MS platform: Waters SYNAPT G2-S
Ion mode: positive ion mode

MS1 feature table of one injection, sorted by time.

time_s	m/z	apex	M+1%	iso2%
577	717.4491	1.5e4	68	-
577	797.4970	1.5e4	-	-
577	741.4604	1.5e4	45	-
577	764.4802	1.4e4	65	-
577	723.4538	1.4e4	50	-
577	738.4611	1.4e4	-	-
577	712.4451	1.4e4	-	-
577	751.4650	1.3e4	69	106
577	693.4468	1.3e4	-	-
577	806.5084	1.3e4	-	-
577	786.4957	1.3e4	67	-
577	698.4342	1.2e4	-	-
577	737.4679	1.2e4	-	-
577	713.4455	1.2e4	51	-
577	756.4729	1.2e4	53	-
577	759.4743	1.2e4	-	-
577	744.4727	1.2e4	-	-
577	726.4567	1.2e4	51	-
577	672.4173	1.2e4	-	-
577	697.4350	1.1e4	-	-
577	689.4298	1.1e4	-	-
577	699.4365	1.1e4	55	-
577	811.5065	1.0e4	-	-
577	731.9506	1.0e4	122	-
577	716.4481	1.0e4	96	-
577	825.5223	9.9e3	-	-
577	772.4957	9.8e3	77	-
577	681.4246	9.7e3	-	-
577	810.5173	9.5e3	-	-
577	676.4146	9.3e3	-	-
577	727.4418	9.0e3	-	-
577	812.5143	8.9e3	-	-
577	773.4788	8.9e3	-	-
577	822.5150	8.7e3	-	-
577	819.5201	8.6e3	68	-
577	667.4218	8.6e3	-	-
577	671.4183	8.6e3	-	-
577	707.4320	8.5e3	-	-
577	844.5292	8.3e3	74	79
577	757.4871	8.2e3	-	-
577	841.5299	8.0e3	-	-
577	835.5177	8.0e3	-	-
577	766.4955	8.0e3	-	-
577	685.7529	7.9e3	-	-
577	807.5018	7.8e3	-	-
577	777.4826	7.8e3	-	-
577	721.9448	7.6e3	-	-
577	727.9553	7.5e3	-	-
577	657.4039	7.4e3	65	-
577	798.5128	7.3e3	-	-
577	748.9628	7.2e3	-	-
577	824.5323	7.2e3	-	-
577	808.4989	7.1e3	-	-
577	752.9716	7.0e3	-	-
577	747.4779	7.0e3	102	-
577	795.4904	6.6e3	-	-
577	675.7481	6.4e3	-	-
577	790.4841	6.2e3	-	-
577	724.6420	6.1e3	-	-
577	787.5109	5.9e3	-	-
577	680.6164	5.8e3	-	-
577	699.7694	5.6e3	149	-
577	729.2772	5.3e3	-	-
577	688.2419	5.1e3	-	-
577	834.5113	4.8e3	-	-
581	724.4480	1.8e4	38	-
581	695.4272	1.7e4	-	-
581	720.4503	1.4e4	70	-
581	768.4731	1.4e4	-	-
581	685.4259	1.3e4	-	-
581	733.4524	1.3e4	-	-
581	679.4223	1.2e4	-	-
581	742.4691	1.2e4	-	-
581	799.5031	1.2e4	-	-
581	826.5169	1.1e4	-	-
581	783.4819	1.1e4	64	-
581	674.4187	1.1e4	-	-
581	804.5014	1.1e4	82	-
581	705.4424	1.0e4	-	-
581	669.4125	9.7e3	-	-
581	645.4001	9.6e3	-	-
581	692.4263	9.1e3	63	-
581	818.5157	9.1e3	-	-
581	779.4909	9.1e3	-	-
581	639.3913	8.8e3	-	-
581	647.3988	8.5e3	-	-
581	736.4519	8.2e3	-	-
581	771.2800	8.1e3	-	-
581	712.6391	7.8e3	-	-
581	687.9220	7.5e3	-	-
581	709.9331	7.4e3	63	-
581	742.0562	7.4e3	-	-
581	670.4179	7.4e3	-	-
581	732.4508	7.2e3	-	-
581	745.9637	7.1e3	-	-
581	708.7784	6.6e3	-	-
581	836.5362	6.5e3	-	-
581	839.5356	6.5e3	-	-
581	837.5208	6.3e3	-	-
581	774.9858	6.2e3	-	-
581	678.4149	5.9e3	-	-
581	781.9921	5.9e3	-	-
581	712.8421	5.8e3	-	-
581	729.9663	5.7e3	-	-
581	661.0719	5.6e3	171	-
581	758.1400	5.4e3	146	-
581	680.7478	5.1e3	-	-
581	714.1115	4.7e3	-	-
581	742.8039	4.4e3	150	-
581	776.0891	4.4e3	-	-
581	731.1209	4.1e3	-	-
585	702.4348	1.3e4	-	-
585	793.4987	1.1e4	-	-
585	749.4717	1.1e4	67	-
585	712.4378	1.1e4	46	-
585	841.5182	1.1e4	-	-
585	800.5014	1.1e4	79	85
585	706.4422	1.1e4	-	-
585	677.4216	1.1e4	-	-
585	673.4156	1.1e4	-	-
585	790.4961	1.0e4	-	-
585	757.4746	1.0e4	-	-
585	701.4400	1.0e4	77	-
585	653.4032	9.7e3	-	-
585	829.5131	8.9e3	-	-
585	676.4261	8.8e3	-	-
585	823.5108	8.3e3	-	-
585	750.6623	8.3e3	-	-
585	814.5147	8.2e3	-	-
585	722.4602	8.1e3	-	-
585	694.9316	7.6e3	-	-
585	732.8553	7.4e3	-	-
585	734.1192	7.2e3	-	-
585	830.5306	7.0e3	-	-
585	849.5296	6.9e3	-	-
585	638.4003	6.2e3	-	-
585	732.0637	6.1e3	-	-
585	170.0963	6.0e3	-	-
585	775.4758	5.9e3	-	-
585	704.2724	5.9e3	-	-
585	837.5322	5.8e3	-	-
585	704.1066	5.6e3	172	-
585	686.9300	5.6e3	-	-
585	710.1016	5.6e3	-	-
585	727.0500	5.5e3	-	-
585	738.6539	5.4e3	-	-
585	848.5260	4.9e3	-	-
585	693.8409	4.6e3	-	-
585	711.9469	4.6e3	-	-
585	771.9842	4.6e3	-	-
585	690.5889	4.4e3	129	-
590	714.4476	1.3e4	-	-
590	782.4893	1.3e4	-	-
590	715.4431	1.2e4	-	-
590	760.4733	1.1e4	-	-
590	770.4841	1.1e4	-	-
590	719.4465	1.0e4	77	-
590	744.4602	1.0e4	50	-
590	778.4818	9.9e3	63	79
590	751.4774	9.7e3	-	-
590	735.4583	9.1e3	-	-
590	791.4921	9.0e3	71	-
590	740.4603	8.7e3	-	-
590	705.0982	8.2e3	-	-
590	832.5188	7.4e3	-	-
590	642.3963	6.9e3	-	-
590	704.9342	6.8e3	-	-
590	743.8702	6.3e3	-	-
590	816.5228	6.2e3	-	-
590	715.2409	5.5e3	-	-
590	733.4698	5.5e3	-	-
590	663.4051	5.4e3	-	-
590	697.8335	5.4e3	-	-
590	706.6352	5.2e3	-	-
590	707.9539	5.0e3	-	-
590	694.7643	4.7e3	-	-
593	804.5468	5.9e4	-	-
593	782.5653	2.8e4	47	-
593	820.5176	1.9e4	62	-
593	808.5794	1.1e4	-	-
593	755.4763	9.8e3	-	-
593	688.4365	8.9e3	-	-
593	746.4797	6.8e3	-	-
593	780.5022	6.5e3	-	-
593	768.4866	6.3e3	-	-
593	801.5008	5.7e3	-	-
593	773.8817	5.6e3	-	-
593	739.2809	4.7e3	-	-
593	698.9401	4.3e3	-	-
598	711.4406	1.1e4	-	-
598	734.4622	9.5e3	-	-
598	760.4804	9.3e3	-	-
598	756.4628	9.2e3	-	-
598	710.4526	9.0e3	-	-
598	718.4530	8.8e3	-	-
598	817.5211	7.1e3	-	-
598	736.4670	7.1e3	-	-
598	756.0707	6.9e3	-	-
598	795.5120	6.9e3	-	-
598	833.5222	6.6e3	-	-
